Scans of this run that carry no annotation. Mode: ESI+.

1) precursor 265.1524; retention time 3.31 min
        mz         RA
=====================
   265.151        100
    75.044          1
    93.070          1
   194.090          1
   147.081          1
   242.004          1
   139.036          1
   187.112          1
   211.176          1
   115.075          1
   221.107          1
    87.044          1
    98.986          1

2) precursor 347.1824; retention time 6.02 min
        mz         RA
=====================
    88.022        100
   347.182         70
   330.156         15
   119.994         12

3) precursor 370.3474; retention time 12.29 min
        mz         RA
=====================
   370.347        100
   325.329         21
   324.326          3
    95.086          1

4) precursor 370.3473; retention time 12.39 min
        mz         RA
=====================
   370.347        100
   325.329         27
   324.326          3

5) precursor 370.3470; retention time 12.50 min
        mz         RA
=====================
   370.347        100
   325.329         29
   324.326          3
    86.097          1

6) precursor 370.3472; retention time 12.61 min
        mz         RA
=====================
   370.347        100
   325.330         33
   324.326          4

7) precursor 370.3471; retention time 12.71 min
        mz         RA
=====================
   370.346        100
   325.329         37
   324.326          4

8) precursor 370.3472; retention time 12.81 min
        mz         RA
=====================
   370.346        100
   325.330         40
   324.326          5

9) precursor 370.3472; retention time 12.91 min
        mz         RA
=====================
   370.346        100
   325.330         44
   324.326          5

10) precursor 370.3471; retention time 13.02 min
        mz         RA
=====================
   370.347        100
   325.330         48
   324.326          5

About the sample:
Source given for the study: environmental samples
Instrument: Q Exactive
Preparation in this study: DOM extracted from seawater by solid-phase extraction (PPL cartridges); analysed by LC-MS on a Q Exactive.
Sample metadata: method: Q Exactive LC-MS; material: coral reef seawater dissolved organic matter; extract: solid-phase extraction (PPL); setting: coral reef
Title: DOM - Curacao Coral Reef
Keywords: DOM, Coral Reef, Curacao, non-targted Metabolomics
